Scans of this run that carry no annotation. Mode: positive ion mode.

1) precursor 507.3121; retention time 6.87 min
ProductMz	abundance
488.339	0.52
482.546	0.51
447.263	0.53
445.283	0.71
415.880	0.48
403.294	0.53
401.841	0.66
401.243	0.58
394.135	0.55
386.276	0.66
367.192	1.00
345.273	0.45
341.302	0.81
340.064	0.52
319.112	0.56
316.762	0.55
297.097	0.73
282.276	0.53
280.080	0.68
260.100	0.47
256.062	0.65
254.094	0.51
238.059	0.70
236.931	0.53
233.090	0.48
227.014	0.73
220.935	0.79
210.065	0.68
200.953	1.00
199.101	0.53
188.120	0.79
184.069	0.61
150.066	0.71
125.023	0.82
111.007	0.75
104.102	0.61

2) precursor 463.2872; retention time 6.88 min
ProductMz	abundance
460.329	0.52
456.804	0.54
447.343	0.51
439.173	0.81
437.187	0.65
405.223	0.75
403.278	0.46
401.171	0.79
397.909	0.65
396.231	0.44
383.929	0.35
383.243	0.86
377.213	0.83
375.209	0.54
372.846	0.68
356.979	0.68
343.195	0.57
333.189	0.73
332.862	0.65
302.144	0.83
295.922	0.51
290.158	0.86
287.148	0.83
282.160	1.00
275.014	0.70
272.035	0.68
268.046	0.59
217.009	0.71
195.095	0.79
191.079	0.86
186.084	0.30
184.083	0.70
170.087	0.35
158.964	0.89
98.095	0.89

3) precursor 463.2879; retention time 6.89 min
ProductMz	abundance
461.328	0.48
446.333	0.31
431.271	0.50
406.241	0.37
405.243	0.50
401.171	0.35
377.183	1.00
365.215	0.47
354.891	0.37
348.275	0.39
337.186	0.39
337.160	0.51
332.898	0.49
330.875	0.32
329.241	0.38
321.087	0.36
301.165	0.32
294.311	0.38
289.172	0.37
284.111	0.49
266.016	0.57
253.048	0.50
252.144	0.57
235.215	0.30
235.127	0.64
226.118	0.30
223.177	0.70
194.936	0.43
184.075	0.42
181.004	0.39
173.137	0.29
167.218	0.32
165.083	0.35
161.098	0.36
158.969	0.29
151.107	0.40

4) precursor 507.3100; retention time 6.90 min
ProductMz	abundance
505.412	0.75
505.372	0.78
505.287	0.80
503.325	0.33
503.236	0.48
468.210	0.77
467.319	0.72
467.263	0.78
446.266	0.73
445.253	0.50
421.214	0.92
419.398	0.75
401.151	0.42
389.698	0.95
371.149	0.43
350.850	0.42
324.151	0.55
306.208	0.88
303.154	0.68
292.893	0.73
250.938	0.38
225.072	1.00
223.135	0.78
221.930	0.62
220.947	0.40
206.063	0.82
181.023	0.67
168.078	0.85
107.965	0.87

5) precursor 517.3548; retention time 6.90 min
ProductMz	abundance
515.461	0.58
515.330	0.67
512.083	0.47
506.057	0.81
486.831	1.00
477.084	0.77
459.347	0.60
445.278	0.70
437.185	0.63
379.171	0.44
378.853	0.47
371.157	0.74
335.186	0.65
331.226	0.32
304.302	0.74
303.154	0.61
301.134	0.58
298.367	0.33
293.148	0.72
286.114	0.58
280.236	0.33
272.331	0.82
263.161	0.81
263.051	0.35
257.098	0.68
246.916	0.46
227.031	0.56
154.944	0.65

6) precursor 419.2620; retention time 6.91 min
ProductMz	abundance
417.290	0.82
414.842	0.83
391.129	0.85
388.062	0.75
361.278	0.45
359.265	0.78
359.136	0.68
317.088	0.65
315.163	0.68
302.881	0.93
296.137	0.55
294.134	0.47
282.908	0.62
232.935	0.63
209.033	0.68
191.032	0.92
181.015	0.83
171.066	0.70
169.019	1.00
155.076	0.88

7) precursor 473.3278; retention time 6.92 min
ProductMz	abundance
471.346	0.54
461.226	0.51
438.031	0.30
437.943	0.30
434.236	0.48
428.165	0.27
417.257	0.89
401.227	0.48
394.233	0.41
384.253	0.52
369.200	0.62
317.847	0.51
317.273	0.32
298.888	0.53
297.028	0.43
286.882	0.59
268.124	0.46
262.916	0.42
253.207	0.63
253.061	0.32
240.118	0.61
239.178	0.65
238.035	0.81
237.170	0.53
193.082	0.23
187.144	0.61
184.075	1.00
165.099	0.76
155.011	0.59
140.959	0.72
123.114	0.81
104.108	0.73

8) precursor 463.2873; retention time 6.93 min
ProductMz	abundance
461.339	1.00
461.217	0.69
451.253	0.29
448.350	0.45
441.177	0.51
437.194	0.70
418.352	0.48
407.244	0.82
401.290	0.42
401.258	0.60
392.300	0.91
377.193	0.57
359.174	0.31
351.189	0.45
340.993	0.51
337.171	0.53
323.027	0.58
309.175	0.84
305.143	0.57
294.322	0.32
277.090	0.40
274.912	0.87
258.139	0.74
256.922	0.43
249.069	0.60
243.944	0.62
238.050	0.61
206.060	0.64
194.945	0.73
184.079	0.81
162.943	0.34
158.961	0.71
146.075	0.30
128.952	0.26
119.083	0.65
107.967	0.78

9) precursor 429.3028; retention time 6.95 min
ProductMz	abundance
427.190	0.34
423.869	0.09
406.169	0.21
367.219	0.15
331.230	0.30
324.319	0.15
316.323	0.15
312.903	0.27
311.291	1.00
311.156	0.16
288.938	0.19
276.164	0.23
273.185	0.24
263.881	0.34
261.137	0.20
254.917	0.28
226.966	0.38
183.104	0.29
166.999	0.38
158.959	0.18
122.070	0.26
121.063	0.28

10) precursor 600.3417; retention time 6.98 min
ProductMz	abundance
600.339	0.17
555.352	0.11
554.391	0.10
550.831	0.10
539.059	0.13
535.387	0.10
534.391	0.11
533.379	0.18
532.376	1.00
532.118	0.17
529.353	0.09
521.257	0.13
495.835	0.12
482.228	0.12
473.297	0.21
460.863	0.09
455.152	0.22
451.264	0.15
398.902	0.10
395.155	0.10
392.880	0.15
379.338	0.14
352.182	0.14
337.230	0.09
335.183	0.13
315.008	0.15
298.925	0.13
298.254	0.13
288.918	0.12
284.323	0.17
271.917	0.16
259.930	0.13
246.941	0.09
200.950	0.17
192.112	0.13
104.102	0.11

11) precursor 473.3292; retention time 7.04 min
ProductMz	abundance
471.242	1.00
459.180	0.38
453.174	0.59
417.277	0.56
402.163	0.50
354.898	0.44
332.081	0.55
313.054	0.52
302.154	0.52
299.158	0.46
289.148	0.76
271.162	0.66
264.088	0.48
230.904	0.52
220.938	0.54
194.936	0.45
185.072	0.78
184.069	0.52
158.976	0.62
125.054	0.63
119.072	0.59

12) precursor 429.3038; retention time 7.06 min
ProductMz	abundance
423.222	0.83
423.165	0.29
409.384	0.91
407.257	0.66
388.215	0.86
381.313	0.52
375.202	0.90
372.827	0.33
365.234	0.59
328.981	0.90
302.178	0.83
273.310	0.71
267.085	0.88
264.059	0.41
258.069	0.50
249.217	0.83
249.047	1.00
245.025	0.84
236.915	0.71
221.136	0.79
210.905	0.66
184.069	0.40
175.109	1.00
165.168	0.76
158.966	0.72

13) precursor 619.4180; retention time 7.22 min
ProductMz	abundance
617.397	0.36
575.005	0.21
561.975	0.42
540.002	0.36
536.248	0.44
505.323	0.34
485.362	0.53
475.031	0.42
464.978	0.36
439.190	0.33
434.315	0.39
415.893	0.58
403.279	0.35
391.232	0.41
373.919	0.36
353.124	0.36
352.149	0.34
347.900	0.28
331.230	0.28
322.298	0.29
308.130	0.21
305.140	0.47
302.902	0.29
293.155	0.35
280.910	0.36
262.924	0.50
260.935	0.38
246.938	0.49
234.194	0.34
232.932	0.37
200.953	0.41
184.078	1.00
175.955	0.44
166.118	0.36
149.132	0.31
104.112	0.32

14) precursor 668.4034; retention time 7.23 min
ProductMz	abundance
611.352	0.13
610.360	0.49
609.529	0.19
609.423	0.13
609.349	1.00
599.513	0.12
557.779	0.20
551.848	0.19
534.411	0.12
516.398	0.14
506.348	0.15
501.345	0.16
495.259	0.15
489.338	0.18
486.358	0.21
485.357	0.39
484.976	0.17
463.379	0.20
451.250	0.14
446.868	0.15
434.817	0.13
431.326	0.15
398.306	0.13
386.222	0.16
372.189	0.16
367.173	0.24
366.217	0.15
330.912	0.18
326.902	0.14
324.893	0.15
234.932	0.13
224.929	0.19
184.073	0.34
165.053	0.13
146.984	0.17
90.976	0.19

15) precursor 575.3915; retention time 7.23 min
ProductMz	abundance
573.404	0.69
573.293	0.74
572.036	0.44
565.415	0.41
560.353	0.51
530.875	0.80
505.386	0.43
503.223	0.44
463.366	0.57
463.250	0.79
460.261	1.00
435.224	0.75
376.143	0.87
372.166	0.44
368.234	0.29
360.874	0.62
360.284	0.34
351.219	0.90
349.171	0.75
343.228	0.97
326.909	0.80
322.280	0.59
309.155	0.70
308.239	0.61
290.154	0.89
289.165	0.49
285.139	0.92
236.931	0.67
226.945	0.89
225.942	0.72
224.902	0.85
220.935	0.56
216.933	0.62

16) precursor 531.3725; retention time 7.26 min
ProductMz	abundance
521.998	0.48
514.347	0.53
487.359	0.56
474.307	0.56
473.304	0.86
471.360	0.36
465.266	0.65
458.802	0.71
454.100	0.48
442.319	0.46
431.264	0.76
417.290	0.79
383.255	1.00
383.068	0.56
381.166	0.45
360.700	0.78
353.195	0.43
339.283	0.51
335.212	0.79
334.884	0.36
327.986	0.45
325.888	0.41
324.890	0.53
324.212	0.49
321.181	0.71
309.211	0.55
301.145	0.49
283.103	0.66
282.263	0.93
281.171	0.80
278.208	0.59
261.205	0.48
258.904	0.55
252.887	0.41
249.189	0.63
207.113	0.49

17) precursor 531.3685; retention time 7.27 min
ProductMz	abundance
529.371	0.31
529.301	1.00
529.018	0.40
526.960	0.33
511.169	0.34
500.173	0.53
495.232	0.45
473.333	0.63
473.292	0.51
472.284	0.40
465.059	0.33
459.342	0.49
452.281	0.67
429.273	0.38
427.667	0.41
393.885	0.44
377.297	0.38
348.888	0.58
311.268	0.36
296.925	0.57
292.879	0.60
288.918	0.34
266.958	0.68
266.919	0.47
263.125	0.75
262.923	0.45
262.164	0.41
258.907	0.53
251.127	0.55
236.918	0.47
221.124	0.84
218.125	0.37
194.930	0.43
189.019	0.38
173.113	0.43
107.964	0.38

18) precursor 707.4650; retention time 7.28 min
ProductMz	abundance
705.218	0.08
628.810	0.09
571.844	0.09
531.296	0.09
529.838	0.10
519.830	0.10
507.123	0.10
437.905	0.10
422.080	0.12
399.065	0.10
388.073	0.08
387.065	0.08
386.123	0.10
386.064	0.25
385.267	0.13
385.065	1.00
384.190	0.08
384.074	0.26
383.073	0.28
378.229	0.08
367.909	0.10
364.888	0.14
361.263	0.08
327.221	0.11
310.927	0.08
307.212	0.12
299.121	0.15
236.034	0.11
226.951	0.09
225.113	0.08
210.928	0.08
184.074	0.11
172.115	0.31
158.968	0.11
147.014	0.10
116.055	0.10

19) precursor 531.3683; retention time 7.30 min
ProductMz	abundance
529.380	0.47
473.297	0.82
471.268	0.58
459.232	0.74
458.856	0.61
435.302	0.50
419.227	0.44
417.338	0.55
385.166	0.80
371.901	0.52
366.924	0.89
362.845	0.58
289.209	0.94
271.064	0.59
262.924	0.83
242.957	0.64
226.959	0.74
193.081	0.95
172.122	0.45
104.124	1.00

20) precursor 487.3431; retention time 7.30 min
ProductMz	abundance
485.685	0.22
485.299	0.58
485.242	0.53
484.554	0.49
478.554	0.46
402.299	0.50
399.279	0.50
396.100	0.92
393.289	0.82
387.102	0.78
359.264	0.32
357.061	0.37
356.253	0.83
319.232	0.61
313.149	0.53
293.131	0.75
285.108	0.61
284.104	0.45
236.979	0.62
226.953	0.55
208.105	0.57
200.956	0.96
181.084	0.62
169.086	0.91
135.114	1.00
135.001	0.75

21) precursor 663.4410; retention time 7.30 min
ProductMz	abundance
661.923	0.51
661.436	0.55
661.380	0.54
617.044	0.45
595.338	0.49
586.765	0.66
547.840	0.55
535.358	0.69
518.846	0.75
484.782	0.69
481.855	0.58
480.803	0.76
479.351	0.67
471.311	0.52
464.883	0.66
444.879	0.54
401.237	0.84
399.319	0.69
399.212	0.48
393.234	0.97
392.879	0.69
385.066	0.61
381.192	0.57
374.900	0.70
374.134	0.66
345.262	0.67
329.226	0.72
301.148	0.82
276.167	0.64
271.113	0.52
254.104	1.00
250.182	0.72
226.953	0.79
223.090	0.97
184.093	0.76
117.091	0.88

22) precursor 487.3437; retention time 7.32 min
ProductMz	abundance
484.345	0.64
465.356	0.55
458.917	0.39
455.326	0.42
436.279	0.52
422.240	1.00
402.148	0.86
381.170	0.80
375.881	0.75
352.892	0.32
333.825	0.55
292.903	0.49
289.934	0.48
287.300	0.67
285.172	0.91
282.912	0.62
278.952	0.97
215.029	0.75
200.956	0.62
191.101	0.78
177.084	0.86
135.117	0.80

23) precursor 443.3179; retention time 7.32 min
ProductMz	abundance
440.956	0.39
427.059	0.62
419.199	0.71
408.454	0.30
395.309	0.61
382.169	0.61
353.120	0.52
315.178	0.41
313.097	0.62
306.083	0.68
262.919	0.49
261.118	0.62
260.058	0.70
255.111	0.54
239.052	0.58
236.925	0.84
220.932	0.36
203.026	0.70
183.115	0.51
171.113	0.74
160.929	0.54
149.020	0.81
145.098	0.64
127.114	0.61
95.089	1.00
90.976	0.65

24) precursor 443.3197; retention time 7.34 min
ProductMz	abundance
441.374	0.47
438.439	0.30
425.190	0.88
416.851	0.59
381.177	0.81
368.895	0.46
368.066	0.59
359.242	0.58
349.164	0.41
345.170	0.47
336.109	0.26
330.796	0.57
323.220	0.47
311.286	0.51
295.193	0.46
279.145	0.64
274.107	0.65
264.907	0.81
261.132	0.62
260.954	0.82
243.116	0.35
240.106	0.88
239.055	0.46
233.129	0.69
225.009	0.57
220.935	0.66
205.159	0.65
193.035	0.42
158.956	0.55
152.967	0.47
145.062	0.27
113.097	0.47
107.967	1.00
105.069	0.61

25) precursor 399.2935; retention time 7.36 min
ProductMz	abundance
397.441	0.70
397.328	0.54
340.222	0.49
308.878	0.55
304.025	0.24
299.193	0.46
296.305	0.65
295.145	0.24
271.770	0.28
268.874	0.30
220.911	0.66
212.951	0.58
201.015	0.77
194.933	0.92
152.070	1.00
149.105	0.72
129.013	0.90
113.096	0.61
101.058	0.59

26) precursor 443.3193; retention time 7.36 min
ProductMz	abundance
441.294	0.71
441.156	0.63
385.280	0.62
383.204	0.49
369.327	0.50
365.253	0.42
343.855	0.49
339.221	1.00
329.862	0.45
310.889	0.54
309.133	0.71
309.098	0.44
303.151	0.62
295.145	0.67
291.125	0.85
288.972	0.42
279.205	0.73
271.219	0.45
256.011	0.74
254.145	0.81
242.917	0.42
240.035	0.55
237.142	0.71
220.929	0.53
219.008	0.59
194.975	0.69
187.149	0.59
184.069	0.78
183.096	0.63
166.064	0.71
158.964	0.92
139.113	0.49
137.132	0.56
129.953	0.64
128.065	0.53
124.996	0.62

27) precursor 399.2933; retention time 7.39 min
ProductMz	abundance
331.183	0.61
315.156	0.64
311.292	0.65
303.189	0.77
265.046	0.67
233.150	1.00
216.927	0.51
210.882	0.58
194.942	0.59
189.008	0.43
175.112	0.49
160.120	0.54
154.984	0.65
151.080	0.86
151.001	0.36
128.952	0.78
113.092	0.81
104.108	0.77

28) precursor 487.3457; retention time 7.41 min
ProductMz	abundance
485.817	0.22
477.062	0.39
473.314	0.61
472.292	0.52
470.296	0.84
467.315	0.29
422.804	0.68
411.173	0.41
387.200	0.62
385.349	0.55
378.783	0.23
363.145	0.55
355.292	0.68
346.872	0.60
330.144	0.54
311.282	0.51
310.159	0.66
300.910	0.26
297.237	0.54
289.158	1.00
265.961	0.55
264.881	0.63
232.910	0.57
220.935	0.59
206.212	0.48
205.127	0.54
200.944	0.39
195.106	0.51
184.072	0.65
123.081	0.65

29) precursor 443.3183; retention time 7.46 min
ProductMz	abundance
441.302	0.54
400.107	0.85
379.248	0.51
357.174	0.46
357.095	0.62
337.292	0.65
331.113	0.72
328.230	0.53
308.881	0.68
296.908	1.00
265.140	0.62
264.930	0.43
262.916	0.74
237.081	0.65
236.921	0.53
233.047	0.66
224.919	0.65
209.045	0.99
200.167	0.59
181.082	0.74
178.095	0.59
174.112	0.60
168.928	0.59
149.105	0.79
148.113	0.69
139.038	0.87
130.155	0.68

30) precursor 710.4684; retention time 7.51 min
ProductMz	abundance
707.524	0.10
674.490	0.11
648.461	0.21
647.464	0.22
647.451	0.19
646.454	0.15
623.318	0.16
614.130	0.10
564.387	0.13
547.807	0.08
515.890	0.17
514.106	0.10
510.390	0.13
467.211	0.11
440.900	0.13
435.302	0.08
432.069	0.18
423.827	0.12
419.899	0.11
418.811	0.14
393.869	0.13
378.311	0.13
372.895	0.30
371.168	0.14
369.927	0.14
337.119	0.11
336.926	0.09
330.907	0.14
304.917	0.13
288.906	0.18
248.146	0.17
226.950	0.11
185.076	0.14
184.073	1.00
158.971	0.13
147.082	0.13

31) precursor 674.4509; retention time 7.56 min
ProductMz	abundance
653.155	0.09
640.159	0.07
617.498	0.13
613.341	0.09
610.265	0.12
577.301	0.16
575.385	0.17
557.835	0.06
537.377	0.10
439.869	0.15
428.873	0.12
421.904	0.12
410.326	0.15
407.228	0.12
383.149	0.12
370.712	0.15
339.726	0.05
338.868	0.12
338.345	0.09
336.929	0.13
333.261	0.12
331.277	0.05
329.240	0.12
311.264	0.16
304.914	0.18
300.899	0.13
249.110	0.12
226.953	0.19
200.953	0.16
185.078	0.12
184.072	1.00

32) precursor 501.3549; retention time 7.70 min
ProductMz	abundance
499.306	0.49
486.822	0.42
486.362	0.55
485.318	0.46
463.318	0.63
457.332	0.58
373.046	0.49
370.931	0.58
295.918	0.75
268.932	0.76
254.939	0.48
253.004	0.32
237.108	0.54
226.945	0.79
216.951	0.89
198.969	0.63
158.968	1.00
135.001	0.79
107.969	0.94
93.011	0.62

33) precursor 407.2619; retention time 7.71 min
ProductMz	abundance
405.262	0.27
363.123	0.30
347.290	0.42
298.897	0.44
297.097	0.15
296.157	0.31
295.154	0.58
294.175	0.27
293.261	0.33
282.169	0.36
281.169	0.27
276.127	0.39
250.929	0.31
246.882	0.44
235.130	0.30
234.142	0.34
215.134	0.43
209.074	0.40
198.938	0.34
197.135	0.30
185.083	0.31
184.077	0.38
168.102	0.25
158.109	0.47
156.973	0.51
155.086	0.45
149.029	0.38
109.105	1.00

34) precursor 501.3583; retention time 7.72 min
ProductMz	abundance
499.284	0.71
457.277	0.66
444.296	0.46
443.282	0.91
416.063	0.90
401.350	0.47
362.232	0.74
325.169	0.56
307.233	0.79
305.209	0.56
300.192	0.47
299.190	0.31
291.165	0.46
291.141	0.67
261.073	0.80
259.048	0.73
258.926	0.63
255.101	0.86
226.954	0.53
206.123	0.49
193.057	0.64
184.077	1.00
176.064	0.70
105.075	0.56

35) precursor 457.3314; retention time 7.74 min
ProductMz	abundance
451.858	0.74
415.247	0.90
413.258	0.84
403.282	0.66
399.450	0.26
391.181	0.35
379.190	0.58
369.235	0.69
350.969	0.56
340.211	0.89
325.273	0.81
319.175	0.79
308.808	0.37
301.179	0.92
277.922	0.61
261.124	0.64
247.179	0.92
235.130	1.00
234.081	0.97
189.065	0.55
130.882	0.53
129.982	0.61

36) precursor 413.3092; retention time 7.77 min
ProductMz	abundance
377.077	0.78
367.283	0.80
359.219	0.70
357.249	0.83
351.002	0.66
344.198	0.72
339.202	1.00
332.216	0.91
331.226	0.72
313.206	0.95
307.243	0.61
301.141	0.63
297.203	0.95
295.199	0.66
287.128	0.52
285.236	0.77
281.180	0.73
240.914	0.69
203.191	0.70
184.069	0.92
150.132	0.80
148.117	0.69
140.954	0.78
128.958	0.31
121.095	0.80
110.027	0.84
107.011	0.86

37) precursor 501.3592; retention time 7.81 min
ProductMz	abundance
499.324	0.52
485.322	0.89
463.177	0.30
441.993	0.55
355.071	0.37
305.916	0.89
302.147	0.94
299.228	0.80
299.197	0.91
278.912	0.73
277.071	0.62
261.134	0.59
248.087	1.00
247.079	0.39
235.090	0.66
226.948	0.89
210.902	0.50
197.121	0.89
158.969	0.69
155.004	0.58

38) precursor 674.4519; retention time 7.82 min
ProductMz	abundance
643.806	0.15
616.369	0.13
615.365	0.16
610.704	0.20
603.398	0.13
579.389	0.17
576.036	0.12
575.387	0.17
549.463	0.12
531.801	0.18
523.222	0.12
515.878	0.14
491.369	0.13
469.158	0.14
462.287	0.16
461.307	0.17
454.859	0.13
399.149	0.20
363.206	0.12
363.149	0.15
362.922	0.12
336.930	0.13
336.857	0.19
304.911	0.17
291.152	0.17
269.210	0.13
268.942	0.15
264.270	0.14
262.919	0.12
226.954	0.25
200.952	0.14
197.977	0.13
185.083	0.12
184.074	1.00
177.111	0.13
158.961	0.17

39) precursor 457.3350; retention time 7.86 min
ProductMz	abundance
455.194	0.46
454.485	0.51
435.145	0.73
433.246	0.68
423.787	0.85
411.311	0.63
397.195	0.78
390.850	0.64
352.145	0.97
343.196	0.64
341.085	0.58
327.989	0.39
302.126	0.83
297.838	0.61
210.082	0.73
184.083	0.97
155.143	1.00
107.964	0.97

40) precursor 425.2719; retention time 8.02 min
ProductMz	abundance
423.190	0.54
393.246	0.69
369.197	0.37
365.143	0.62
339.224	0.43
309.088	0.74
302.871	0.44
295.193	0.69
289.155	0.67
284.944	0.40
271.074	0.58
267.111	0.52
264.050	0.44
262.922	0.41
258.891	0.67
242.080	0.27
235.130	0.71
226.079	0.69
224.189	0.50
220.923	0.54
193.087	0.52
184.072	1.00
180.948	0.64
170.988	0.59
153.048	0.60
127.112	0.56
125.001	0.47
121.898	0.26
105.075	0.40
98.982	0.29

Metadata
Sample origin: Acropora yongei
Acquired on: maXis
Preparation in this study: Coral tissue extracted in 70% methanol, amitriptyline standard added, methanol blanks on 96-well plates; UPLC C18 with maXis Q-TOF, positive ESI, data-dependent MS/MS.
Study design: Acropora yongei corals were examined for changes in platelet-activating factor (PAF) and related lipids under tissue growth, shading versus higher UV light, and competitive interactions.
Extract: 70% methanol
Method: C18 UPLC, positive ESI, maXis Q-TOF
Material: coral tissue extract
Project: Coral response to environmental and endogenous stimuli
